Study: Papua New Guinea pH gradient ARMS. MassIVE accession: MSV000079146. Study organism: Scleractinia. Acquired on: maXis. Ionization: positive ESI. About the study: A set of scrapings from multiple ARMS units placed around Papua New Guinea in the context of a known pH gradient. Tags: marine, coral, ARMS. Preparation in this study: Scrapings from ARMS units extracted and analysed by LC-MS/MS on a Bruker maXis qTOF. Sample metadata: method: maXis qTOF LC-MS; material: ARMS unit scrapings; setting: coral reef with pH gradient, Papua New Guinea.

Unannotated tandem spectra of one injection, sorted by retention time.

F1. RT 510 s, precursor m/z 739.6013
107.966:107 158.968:153 161.078:104 226.949:260 265.964:132 328.912:137 330.901:111 341.244:118 378.316:125 381.295:999 382.297:438 383.302:111 465.182:118 557.089:123

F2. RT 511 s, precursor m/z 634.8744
134.999:114 158.962:212 226.952:999 263.926:134 278.902:130 294.933:127 303.106:123 309.144:103 316.225:105 327.237:110 356.905:105 362.912:114 363.932:116 600.894:107

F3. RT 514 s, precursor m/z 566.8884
150.096:166 153.063:147 158.966:496 203.135:245 226.952:999 227.958:127 228.955:140 229.954:173 265.192:170 310.318:163 362.924:131 365.168:160 398.893:166 475.135:209

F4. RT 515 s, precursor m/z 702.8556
200.951:139 226.951:999 294.935:233 340.906:142 352.908:199 360.081:183 362.933:312 372.897:176 383.163:135 385.222:158 430.899:277 566.893:135 635.279:161 699.974:135

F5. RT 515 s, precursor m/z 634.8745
90.978:105 133.983:96 158.964:269 193.049:139 200.080:113 226.950:999 294.936:122 323.188:96 343.221:109 448.951:109 452.213:96 496.863:135 559.257:105 597.306:102

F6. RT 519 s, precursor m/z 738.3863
200.954:95 226.953:117 242.928:75 378.158:116 381.306:99 401.939:73 430.912:114 453.882:111 498.898:106 597.932:96 615.447:75 685.445:78 727.730:86 738.391:999

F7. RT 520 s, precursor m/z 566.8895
146.104:136 147.085:139 158.962:537 186.152:153 215.150:143 226.953:999 227.955:126 228.959:209 247.917:126 283.266:124 335.304:126 336.916:153 507.196:160 549.329:131

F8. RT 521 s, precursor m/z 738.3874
128.961:101 200.955:93 226.955:100 242.928:107 265.973:98 270.992:108 327.190:93 362.935:95 381.307:88 385.239:152 436.856:96 505.883:101 566.884:118 738.390:999

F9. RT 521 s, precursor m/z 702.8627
226.950:999 227.955:148 291.189:104 294.938:177 353.236:104 362.925:214 385.240:121 401.269:98 416.874:119 430.908:206 431.912:133 566.889:100 662.987:102 686.378:100

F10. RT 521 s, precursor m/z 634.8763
158.963:362 164.923:90 182.077:125 216.926:108 226.951:999 362.918:105 427.140:149 430.912:103 507.281:134 516.344:101 565.307:114 632.352:99 632.497:92 633.349:97

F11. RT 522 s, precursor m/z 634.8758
129.987:157 156.948:131 158.962:266 175.038:171 226.950:999 227.943:140 238.101:182 291.240:151 294.936:274 367.125:137 368.912:148 458.324:157 586.903:129 592.208:148

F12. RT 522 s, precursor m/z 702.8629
158.960:99 160.967:90 179.117:80 200.953:99 226.951:999 227.952:93 294.981:108 338.192:115 340.289:80 360.875:80 361.242:90 362.927:287 430.918:86 435.302:90

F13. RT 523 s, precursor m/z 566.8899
158.963:369 163.146:135 226.951:999 227.962:141 251.123:93 294.946:80 308.130:88 358.878:122 362.946:73 381.230:99 433.332:80 465.265:99 504.863:91 563.435:102

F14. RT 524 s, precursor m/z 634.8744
158.970:145 200.961:160 226.953:999 227.955:111 294.940:104 304.918:106 317.135:135 362.927:326 404.910:116 430.906:114 463.340:163 556.382:114 569.304:109 598.407:104

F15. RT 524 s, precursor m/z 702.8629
158.963:122 226.951:999 265.970:103 285.004:111 294.943:231 362.930:355 430.914:155 432.947:103 481.267:111 586.850:96 599.891:94 659.290:170 662.307:98 670.970:115

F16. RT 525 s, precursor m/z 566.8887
90.980:112 158.960:408 179.026:110 198.987:95 220.939:129 226.950:999 227.958:124 230.927:95 255.179:124 430.296:114 455.277:126 459.035:93 518.244:108 528.287:97

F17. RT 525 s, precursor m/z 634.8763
143.103:121 158.965:218 159.974:87 226.951:999 262.921:94 354.240:85 362.925:83 364.927:92 381.287:121 411.188:81 443.172:94 598.393:125 598.407:83 598.918:87

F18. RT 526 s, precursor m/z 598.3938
158.964:124 177.111:122 200.946:126 242.927:143 255.201:141 268.935:134 327.888:141 336.922:184 363.275:124 393.220:122 420.220:143 498.888:126 521.329:143 598.398:999

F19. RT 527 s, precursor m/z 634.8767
158.963:330 226.950:999 227.958:150 252.879:114 261.184:116 294.936:105 296.963:134 299.923:155 362.927:132 382.874:112 430.907:253 518.334:125 598.905:107 599.002:139

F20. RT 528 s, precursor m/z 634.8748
90.976:121 142.944:123 158.965:184 164.925:127 226.952:999 227.952:133 294.940:180 312.323:116 362.933:229 403.145:133 430.915:174 434.908:121 598.904:114 618.195:127

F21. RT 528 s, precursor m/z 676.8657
200.952:999 226.953:266 268.951:128 329.162:133 336.928:416 404.925:186 408.155:144 433.286:168 441.348:146 445.232:163 554.885:133 576.385:176 674.588:130 675.260:248

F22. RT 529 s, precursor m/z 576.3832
144.076:132 158.958:142 166.095:196 174.951:140 200.957:110 216.922:166 268.941:121 336.926:113 371.208:134 383.381:115 482.218:113 568.561:121 574.401:156 576.380:999

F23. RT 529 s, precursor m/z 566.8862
158.963:441 159.956:84 224.011:102 226.847:180 226.950:999 227.956:117 230.934:95 275.079:119 275.885:128 294.937:125 352.915:97 428.876:95 437.196:121 498.247:115

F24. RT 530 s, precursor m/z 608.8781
158.973:161 200.951:999 210.114:146 226.949:262 228.956:175 272.126:152 309.091:187 336.922:345 405.168:158 462.991:187 563.278:164 576.381:193 576.872:164 577.393:155

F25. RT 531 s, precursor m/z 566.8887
158.963:637 159.970:95 184.892:114 201.954:89 212.798:110 226.951:999 227.093:119 228.956:193 343.280:150 393.390:99 419.250:97 524.115:125 532.362:275 532.855:138

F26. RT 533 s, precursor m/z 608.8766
158.965:85 186.142:83 197.978:83 200.953:999 202.954:176 242.929:85 265.958:93 269.936:112 279.155:100 339.120:141 379.911:110 573.354:116 576.398:104 605.716:120

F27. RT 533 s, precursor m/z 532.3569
157.100:76 200.961:53 224.125:79 226.946:150 240.901:51 243.933:121 262.912:57 362.941:55 393.300:66 397.245:52 490.241:75 499.280:58 501.836:58 532.358:999

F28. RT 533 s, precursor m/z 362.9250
90.979:999 158.962:692 159.969:403 198.045:543 199.043:351 224.909:272 226.949:833 268.283:464 283.236:272 324.367:333 339.189:245 339.262:307 347.152:368 361.254:219

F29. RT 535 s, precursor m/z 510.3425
158.969:56 174.951:67 200.951:59 216.167:67 243.934:62 298.904:60 298.987:68 315.931:61 349.938:57 371.159:69 448.340:75 468.886:56 508.372:59 510.349:999

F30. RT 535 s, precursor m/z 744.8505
129.987:139 158.971:193 200.950:277 201.957:153 266.967:167 321.256:170 336.925:999 404.915:248 408.243:133 472.910:349 474.926:156 542.846:133 582.881:147 640.858:133
